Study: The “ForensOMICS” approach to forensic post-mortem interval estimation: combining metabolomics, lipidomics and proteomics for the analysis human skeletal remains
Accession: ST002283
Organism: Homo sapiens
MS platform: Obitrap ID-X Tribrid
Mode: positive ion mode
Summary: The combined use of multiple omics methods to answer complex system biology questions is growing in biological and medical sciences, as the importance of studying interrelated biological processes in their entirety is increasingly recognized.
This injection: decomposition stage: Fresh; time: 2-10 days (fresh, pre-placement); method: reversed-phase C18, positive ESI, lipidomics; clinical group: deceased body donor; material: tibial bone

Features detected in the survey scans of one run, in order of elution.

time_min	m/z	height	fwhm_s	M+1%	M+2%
12.57	905.8275	1.1e6	2	-	-
12.57	643.9077	1.1e6	5	-	-
12.57	833.6385	1.1e6	5	-	-
12.57	881.1160	1.1e6	3	-	-
12.57	909.6228	1.0e6	3	-	-
12.57	581.7026	1.0e6	6	-	-
12.57	524.7090	1.0e6	11	-	-
12.57	552.6865	9.1e5	4	-	-
12.57	539.7187	7.9e5	7	-	-
12.57	989.6771	7.0e5	5	-	-
12.58	594.4453	3.2e6	22	-	-
12.58	592.4195	2.8e6	8	-	-
12.58	622.1049	1.9e6	21	-	-
12.58	636.4458	1.8e6	11	-	-
12.58	539.0499	1.7e6	22	-	-
12.58	794.7226	1.4e6	3	-	-
12.58	757.0357	1.3e6	10	-	-
12.58	567.0275	1.3e6	6	-	-
12.58	801.0619	1.3e6	5	-	-
12.58	523.0014	1.2e6	7	-	-
12.58	842.0244	1.0e6	4	-	-
12.58	932.7832	1.0e6	3	-	-
12.58	478.9754	9.9e5	4	-	-
12.58	642.1120	9.9e5	4	-	-
12.58	729.5918	9.8e5	11	-	-
12.58	602.9445	8.0e5	3	-	-
12.58	601.4705	7.9e5	4	-	-
12.58	695.1479	7.6e5	6	-	-
12.60	519.0429	1.7e6	20	-	-
12.60	569.0692	8.1e5	7	-	-
12.65	953.8353	6.9e5	6	-	-
12.67	612.4264	9.5e5	11	-	-
12.67	504.3679	7.2e5	10	-	-
12.67	893.7562	3.3e6	8	69	23
12.67	841.7249	2.6e6	7	56	21
12.67	954.8463	1.2e6	6	54	-
12.67	952.8321	1.0e6	6	-	-
12.67	931.7720	8.8e5	9	-	-
12.67	508.6605	8.3e5	11	-	-
12.67	780.7443	7.9e5	4	46	-
12.67	883.7144	7.3e5	5	60	52
12.67	469.8632	6.4e5	21	-	-
12.68	538.0111	8.9e5	3	-	-
12.68	806.7598	6.8e5	4	62	-
12.69	914.8164	1.3e6	7	91	-
12.69	509.6992	1.0e6	20	-	-
12.69	506.3932	7.7e5	19	-	-
12.72	822.7542	3.4e6	2	54	-
12.72	879.7407	1.9e6	2	-	-
12.72	853.7252	1.6e6	3	-	-
12.72	820.7387	1.4e6	3	-	-
12.74	563.0688	2.4e6	22	28	-
12.74	550.4193	2.2e6	8	-	-
12.74	621.7707	1.8e6	9	-	-
12.74	553.7252	1.6e6	20	-	-
12.74	563.7375	1.2e6	21	57	-
12.74	534.3876	1.2e6	9	-	-
12.74	646.9706	1.1e6	4	-	-
12.74	637.1148	9.4e5	3	-	-
12.74	611.0536	8.2e5	4	-	-
12.74	493.6511	8.0e5	22	-	-
12.75	513.3876	3.4e6	22	17	-
12.75	557.9151	3.4e6	9	-	-
12.75	548.3937	2.8e6	11	81	-
12.75	577.7443	2.4e6	19	29	-
12.75	491.3747	2.4e6	9	53	-
12.75	592.7543	2.0e6	22	-	-
12.75	505.8917	1.8e6	23	-	-
12.75	622.4401	1.3e6	7	-	-
12.75	469.3615	1.3e6	9	-	-
12.75	651.1217	1.1e6	8	-	-
12.75	627.1023	9.2e5	9	-	-
12.75	567.3623	8.2e5	9	-	-
12.75	641.7777	6.7e5	10	-	-
12.77	519.7118	7.8e5	6	-	-
12.78	549.0626	1.4e6	7	-	-
12.78	539.3844	1.3e6	19	-	-
12.78	627.4368	8.7e5	9	-	-
12.79	598.0858	1.1e6	9	-	-
12.83	923.7428	6.8e5	14	-	-
12.84	567.0279	1.2e6	3	-	-
12.84	932.6370	7.0e5	11	-	-
12.84	898.7328	6.5e5	13	-	-
12.85	621.8947	9.5e5	8	-	-
12.87	944.8623	1.0e6	10	63	-
12.87	513.4190	8.5e5	8	-	-
12.87	727.5267	7.1e5	13	-	-
12.88	924.6410	1.1e6	9	-	-
12.88	841.5239	9.0e5	10	80	-
12.88	876.4948	7.0e5	6	68	-
12.89	869.5222	1.6e6	4	-	-
12.89	884.1722	1.5e6	4	-	-
12.89	877.6713	1.5e6	8	-	-
12.89	1185.8482	1.1e6	10	-	-
12.89	967.6639	8.4e5	13	-	-
12.89	845.0900	7.4e5	7	-	-
12.90	949.7392	1.6e6	4	-	-
12.90	866.6007	1.2e6	8	-	-
12.90	775.9859	1.2e6	8	63	-
12.90	975.7583	1.1e6	5	65	-
